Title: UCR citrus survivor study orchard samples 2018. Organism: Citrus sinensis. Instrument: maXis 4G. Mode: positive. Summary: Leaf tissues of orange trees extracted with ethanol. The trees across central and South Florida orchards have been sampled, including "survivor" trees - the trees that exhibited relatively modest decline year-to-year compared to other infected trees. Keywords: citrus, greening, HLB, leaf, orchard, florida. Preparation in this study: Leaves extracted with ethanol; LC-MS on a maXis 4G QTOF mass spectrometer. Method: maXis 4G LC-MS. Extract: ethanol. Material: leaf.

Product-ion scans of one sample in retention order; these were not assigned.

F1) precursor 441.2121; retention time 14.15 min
BEGIN PEAKS
123.041:26
164.079:19
181.083:32
237.109:20
305.126:18
311.148:22
312.152:25
439.217:55
439.262:40
441.212:100
END PEAKS

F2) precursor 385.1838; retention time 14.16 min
BEGIN PEAKS
121.061:22
123.040:60
137.056:22
181.081:22
195.097:27
197.079:25
255.116:24
383.166:51
383.201:43
385.185:100
END PEAKS

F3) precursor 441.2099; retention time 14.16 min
BEGIN PEAKS
123.041:68
137.054:25
181.087:30
195.101:24
196.071:27
223.092:23
251.130:21
439.166:23
439.229:24
441.206:100
END PEAKS

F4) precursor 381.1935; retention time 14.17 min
BEGIN PEAKS
193.081:30
195.103:21
197.075:23
209.077:48
217.122:26
223.093:24
307.158:28
313.144:35
321.163:22
381.189:100
END PEAKS

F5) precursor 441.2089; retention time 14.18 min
BEGIN PEAKS
123.042:34
164.081:28
165.054:36
181.083:28
195.100:19
237.096:18
251.130:22
267.121:26
311.144:25
439.235:100
END PEAKS

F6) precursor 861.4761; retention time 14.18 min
BEGIN PEAKS
123.043:7
193.095:5
264.268:7
270.993:8
323.199:5
329.021:11
583.247:22
584.264:6
605.230:22
861.473:100
END PEAKS

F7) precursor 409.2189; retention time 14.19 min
BEGIN PEAKS
123.043:52
221.114:47
237.110:38
249.108:24
281.103:24
337.126:30
349.203:30
361.225:23
407.129:30
407.205:100
END PEAKS

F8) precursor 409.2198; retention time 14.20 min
BEGIN PEAKS
95.087:22
123.040:26
197.086:24
249.110:18
279.122:20
407.157:19
407.205:56
407.239:68
407.285:21
409.226:100
END PEAKS

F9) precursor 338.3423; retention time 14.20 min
BEGIN PEAKS
81.072:67
86.099:36
95.085:32
125.021:32
209.078:40
265.141:50
303.303:33
322.323:48
336.214:33
338.338:100
END PEAKS

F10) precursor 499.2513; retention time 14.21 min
BEGIN PEAKS
123.042:53
138.041:23
138.059:26
177.086:32
195.099:43
197.077:24
496.265:40
496.349:28
497.244:100
499.254:90
END PEAKS

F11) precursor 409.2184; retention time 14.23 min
BEGIN PEAKS
123.047:16
137.134:15
163.078:17
181.083:29
193.080:14
249.144:15
335.183:16
407.202:64
407.247:40
409.219:100
END PEAKS

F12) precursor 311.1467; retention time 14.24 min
BEGIN PEAKS
123.047:27
156.138:18
169.044:15
181.081:20
193.083:19
237.111:21
251.124:21
309.130:40
309.169:21
311.149:100
END PEAKS

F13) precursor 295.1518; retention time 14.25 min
BEGIN PEAKS
90.976:12
177.089:13
179.071:36
195.097:22
235.133:12
237.111:38
237.150:10
293.143:30
293.175:14
295.151:100
END PEAKS

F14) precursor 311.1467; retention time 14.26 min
BEGIN PEAKS
93.029:10
123.042:43
125.020:11
137.059:28
237.112:41
243.068:11
251.124:13
309.132:34
309.164:26
311.149:100
END PEAKS

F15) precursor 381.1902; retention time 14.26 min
BEGIN PEAKS
123.044:13
195.099:16
209.079:14
221.122:10
313.149:26
314.143:12
321.163:13
379.181:16
379.243:12
381.188:100
END PEAKS

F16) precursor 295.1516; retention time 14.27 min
BEGIN PEAKS
123.040:15
179.069:11
185.133:8
195.097:35
235.132:17
237.105:10
252.166:10
283.842:7
293.135:18
295.151:100
END PEAKS

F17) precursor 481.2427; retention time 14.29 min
BEGIN PEAKS
121.100:35
123.039:64
193.087:36
207.094:36
237.112:52
265.107:34
279.122:51
478.300:50
479.286:47
481.242:100
END PEAKS

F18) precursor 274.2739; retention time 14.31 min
BEGIN PEAKS
88.074:5
106.085:7
121.099:5
127.980:4
148.112:4
168.045:4
172.078:5
202.083:7
256.131:5
274.276:100
END PEAKS

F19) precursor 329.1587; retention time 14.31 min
BEGIN PEAKS
101.069:10
183.064:11
239.066:13
253.082:9
255.119:13
271.096:30
285.119:21
297.111:23
327.160:100
329.159:13
END PEAKS

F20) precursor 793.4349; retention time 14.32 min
BEGIN PEAKS
219.219:6
331.268:7
353.151:5
459.204:6
491.192:10
492.193:6
519.228:7
551.212:10
552.206:6
793.436:100
END PEAKS

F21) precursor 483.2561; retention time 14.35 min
BEGIN PEAKS
123.041:38
177.091:32
181.081:32
235.092:36
237.111:35
249.157:25
251.128:26
253.112:28
481.242:100
483.250:90
END PEAKS

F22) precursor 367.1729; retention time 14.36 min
BEGIN PEAKS
121.066:17
135.080:30
137.057:35
179.104:17
237.104:42
239.127:16
305.176:19
365.180:68
365.233:16
367.174:100
END PEAKS

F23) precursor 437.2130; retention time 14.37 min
BEGIN PEAKS
123.042:25
137.058:43
138.065:19
205.084:30
209.076:37
239.088:24
435.232:52
435.269:27
435.315:24
437.212:100
END PEAKS

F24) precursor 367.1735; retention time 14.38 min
BEGIN PEAKS
81.031:14
123.043:17
179.069:22
193.088:17
237.107:30
279.120:15
305.141:17
365.157:32
365.196:25
367.176:100
END PEAKS

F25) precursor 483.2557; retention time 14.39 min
BEGIN PEAKS
123.043:23
151.066:17
177.089:36
195.064:22
237.111:21
295.143:22
309.174:19
353.189:35
481.247:100
483.256:61
END PEAKS

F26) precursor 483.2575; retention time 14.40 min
BEGIN PEAKS
123.040:38
195.097:24
237.103:21
251.128:23
279.169:26
345.246:23
351.180:32
357.119:22
481.253:98
483.256:100
END PEAKS

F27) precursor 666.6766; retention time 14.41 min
BEGIN PEAKS
123.041:21
264.263:19
269.136:21
282.280:39
284.292:26
385.186:19
439.204:21
663.465:20
664.446:23
666.683:100
END PEAKS

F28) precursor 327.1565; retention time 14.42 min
BEGIN PEAKS
90.978:33
125.019:42
203.038:36
239.070:64
253.090:45
255.064:34
271.096:100
285.106:47
297.115:47
325.167:52
END PEAKS

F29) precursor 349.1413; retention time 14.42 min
BEGIN PEAKS
115.072:6
123.046:8
123.080:6
177.091:6
249.153:5
293.147:6
347.155:10
347.187:15
347.252:9
349.145:100
END PEAKS

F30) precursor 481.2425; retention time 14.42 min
BEGIN PEAKS
123.040:77
179.068:79
221.081:61
235.089:63
237.113:100
251.068:65
269.082:79
321.170:81
479.178:63
481.242:97
END PEAKS

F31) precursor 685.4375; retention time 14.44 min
BEGIN PEAKS
123.038:7
295.114:8
615.500:10
682.490:80
682.686:21
682.993:41
683.404:9
683.500:21
683.681:12
685.436:100
END PEAKS

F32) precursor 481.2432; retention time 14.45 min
BEGIN PEAKS
181.084:33
193.084:38
251.075:31
313.122:18
347.220:18
411.194:25
441.120:24
479.254:69
479.368:24
481.241:100
END PEAKS

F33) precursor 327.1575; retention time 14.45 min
BEGIN PEAKS
137.058:18
183.077:10
211.074:11
241.051:12
255.069:16
271.099:12
297.115:19
312.135:14
325.161:17
327.160:100
END PEAKS

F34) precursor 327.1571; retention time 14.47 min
BEGIN PEAKS
123.040:7
183.076:8
213.057:9
239.070:29
241.050:14
271.097:36
285.116:8
297.110:14
325.164:23
327.160:100
END PEAKS

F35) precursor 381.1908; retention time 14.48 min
BEGIN PEAKS
107.969:29
123.042:32
163.078:29
164.085:20
193.082:21
231.146:20
312.162:20
313.144:37
379.171:35
381.187:100
END PEAKS

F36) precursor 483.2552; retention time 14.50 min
BEGIN PEAKS
137.057:46
138.064:17
165.091:17
181.083:16
195.106:17
253.137:16
396.219:14
441.325:20
481.251:59
483.257:100
END PEAKS

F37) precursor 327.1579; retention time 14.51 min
BEGIN PEAKS
155.085:7
197.058:7
239.073:23
240.074:8
259.098:13
271.098:23
285.118:13
297.114:12
298.112:8
327.161:100
END PEAKS

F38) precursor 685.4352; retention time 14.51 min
BEGIN PEAKS
235.093:6
300.296:7
325.193:6
682.492:32
682.670:9
682.988:26
683.360:9
683.493:20
683.633:18
685.439:100
END PEAKS

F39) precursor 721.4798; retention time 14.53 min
BEGIN PEAKS
81.072:18
95.084:24
97.101:21
149.000:61
226.949:17
595.466:27
597.487:19
685.446:65
719.479:31
721.487:100
END PEAKS

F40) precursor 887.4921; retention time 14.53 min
BEGIN PEAKS
226.949:17
329.039:21
466.306:14
607.257:20
883.761:18
883.838:37
884.824:14
885.722:15
885.838:26
887.498:100
END PEAKS

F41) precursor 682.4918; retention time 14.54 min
BEGIN PEAKS
90.977:29
137.063:29
179.068:39
194.172:29
195.103:30
211.095:31
264.271:43
365.160:33
663.455:30
682.489:100
END PEAKS

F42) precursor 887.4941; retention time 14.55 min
BEGIN PEAKS
181.083:10
607.244:25
609.260:20
743.469:10
876.040:10
883.769:16
883.830:20
884.829:21
885.834:14
887.495:100
END PEAKS

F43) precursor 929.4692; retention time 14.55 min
BEGIN PEAKS
158.965:47
329.031:23
583.263:29
605.234:67
606.239:23
861.473:100
862.418:24
862.482:40
926.859:36
927.849:27
END PEAKS

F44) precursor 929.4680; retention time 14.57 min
BEGIN PEAKS
226.954:31
270.985:29
329.027:29
583.244:31
605.236:55
861.472:100
862.475:68
863.474:24
926.843:29
929.458:25
END PEAKS

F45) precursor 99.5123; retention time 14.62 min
BEGIN PEAKS
78.989:21
83.997:25
88.005:97
89.003:67
97.010:100
98.004:35
END PEAKS

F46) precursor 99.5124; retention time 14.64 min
BEGIN PEAKS
78.999:21
79.996:12
83.994:3
87.001:3
88.004:63
89.003:27
92.949:4
96.012:6
97.010:100
98.006:43
END PEAKS

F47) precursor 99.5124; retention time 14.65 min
BEGIN PEAKS
78.999:14
79.995:4
83.997:6
87.006:6
88.004:78
89.003:24
93.002:4
96.011:6
97.010:100
98.006:39
END PEAKS

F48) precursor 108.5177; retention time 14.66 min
BEGIN PEAKS
85.006:15
86.009:10
87.004:100
88.004:22
90.005:10
96.009:56
97.010:14
98.014:55
106.014:10
107.014:9
END PEAKS

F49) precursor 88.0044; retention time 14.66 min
BEGIN PEAKS
74.999:23
77.999:64
78.999:18
80.937:15
83.005:26
85.006:100
86.005:17
88.005:16
END PEAKS

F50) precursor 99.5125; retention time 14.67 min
BEGIN PEAKS
77.998:6
78.999:17
79.998:9
83.997:6
87.005:12
88.005:57
89.002:16
96.009:6
97.010:100
98.007:44
END PEAKS

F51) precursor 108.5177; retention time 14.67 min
BEGIN PEAKS
77.999:33
82.997:3
85.006:4
86.007:7
87.004:100
96.010:51
97.008:3
98.013:19
100.002:3
105.016:4
END PEAKS

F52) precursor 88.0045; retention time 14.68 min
BEGIN PEAKS
78.000:18
78.999:46
83.004:26
85.007:30
86.007:100
88.005:42
END PEAKS

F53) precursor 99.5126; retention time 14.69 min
BEGIN PEAKS
78.002:12
79.997:23
83.998:19
84.996:12
87.004:49
88.004:94
89.001:32
93.005:12
97.010:100
98.008:59
END PEAKS

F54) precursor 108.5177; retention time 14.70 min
BEGIN PEAKS
76.003:4
77.999:28
82.995:8
86.007:14
87.004:100
88.003:5
96.009:72
98.014:4
99.951:5
105.015:9
END PEAKS

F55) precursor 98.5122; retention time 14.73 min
BEGIN PEAKS
77.999:32
79.000:4
79.019:5
82.997:10
87.004:100
88.004:23
88.023:10
89.002:4
96.009:62
97.010:18
END PEAKS

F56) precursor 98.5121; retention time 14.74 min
BEGIN PEAKS
77.999:18
78.997:5
82.997:5
86.008:5
87.004:100
88.005:4
90.951:4
96.009:44
96.110:2
97.010:7
END PEAKS

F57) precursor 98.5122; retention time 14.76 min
BEGIN PEAKS
77.001:4
77.998:14
82.997:9
86.008:3
87.004:100
88.003:10
88.023:4
90.946:2
96.009:47
97.009:11
END PEAKS

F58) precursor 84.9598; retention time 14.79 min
BEGIN PEAKS
84.046:8
84.959:100
END PEAKS

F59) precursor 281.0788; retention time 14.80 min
BEGIN PEAKS
113.963:21
156.891:16
190.873:28
200.872:17
212.894:17
231.901:20
233.067:16
259.896:17
261.135:18
281.081:100
END PEAKS

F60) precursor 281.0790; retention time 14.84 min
BEGIN PEAKS
193.036:5
218.128:5
227.906:6
231.913:7
237.910:5
241.881:6
245.220:6
258.081:8
276.897:6
281.077:100
END PEAKS

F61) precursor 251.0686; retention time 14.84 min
BEGIN PEAKS
93.018:23
97.967:22
150.088:19
168.916:20
200.057:17
228.913:19
229.091:29
239.057:18
239.766:22
251.070:100
END PEAKS

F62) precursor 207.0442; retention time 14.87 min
BEGIN PEAKS
84.958:100
118.968:34
125.985:72
128.952:92
143.981:65
148.941:39
149.056:30
162.010:39
200.045:76
200.964:41
END PEAKS

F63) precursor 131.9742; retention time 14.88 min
BEGIN PEAKS
85.945:33
86.094:24
88.013:72
104.009:47
113.031:22
113.964:100
115.943:24
121.967:32
122.021:45
131.976:23
END PEAKS

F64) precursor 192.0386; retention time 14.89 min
BEGIN PEAKS
107.958:58
125.964:60
128.950:85
146.969:74
149.937:86
160.016:88
167.977:100
185.059:53
189.051:77
192.036:65
END PEAKS

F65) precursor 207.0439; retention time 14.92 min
BEGIN PEAKS
84.959:35
113.963:16
125.987:65
128.950:100
143.998:22
146.961:34
175.023:30
187.030:17
196.037:38
207.044:71
END PEAKS

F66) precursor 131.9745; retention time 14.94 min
BEGIN PEAKS
86.095:58
87.014:20
88.014:100
89.962:20
90.901:52
90.948:19
99.004:35
116.950:18
121.966:45
122.024:36
END PEAKS

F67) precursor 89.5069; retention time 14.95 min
BEGIN PEAKS
77.003:6
77.999:40
79.942:2
81.937:5
82.997:10
86.006:17
87.004:100
88.004:6
END PEAKS

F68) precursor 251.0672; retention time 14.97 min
BEGIN PEAKS
115.959:49
118.945:35
139.989:35
141.064:31
162.885:34
208.912:44
221.062:70
226.924:100
239.925:44
244.937:47
END PEAKS

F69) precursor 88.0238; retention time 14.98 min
BEGIN PEAKS
77.002:14
77.999:100
79.000:11
79.941:3
81.938:16
82.946:3
82.997:45
86.006:18
86.060:5
END PEAKS

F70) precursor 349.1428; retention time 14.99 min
BEGIN PEAKS
154.979:4
160.880:3
172.865:3
185.057:4
213.053:4
214.060:10
245.090:4
312.243:3
347.021:7
349.143:100
END PEAKS

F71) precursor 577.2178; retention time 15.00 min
BEGIN PEAKS
213.055:9
228.081:7
258.096:5
321.148:5
345.237:11
346.245:9
349.141:100
350.146:23
351.146:8
512.742:4
END PEAKS

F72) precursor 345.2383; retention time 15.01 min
BEGIN PEAKS
81.029:36
84.958:26
105.068:24
125.061:27
185.061:90
213.054:100
214.056:25
243.169:69
314.089:44
329.020:29
END PEAKS

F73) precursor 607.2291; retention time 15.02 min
BEGIN PEAKS
133.099:2
213.056:2
243.061:3
281.082:4
345.239:5
346.245:10
347.244:3
349.142:100
350.145:20
377.104:4
END PEAKS

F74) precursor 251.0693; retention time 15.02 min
BEGIN PEAKS
104.949:13
189.008:15
192.018:13
208.914:15
226.919:20
231.039:16
233.154:19
234.020:13
249.114:14
251.069:100
END PEAKS

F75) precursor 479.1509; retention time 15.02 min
BEGIN PEAKS
243.067:2
251.024:4
251.069:100
252.072:11
269.080:13
270.086:2
459.128:3
463.951:2
END PEAKS
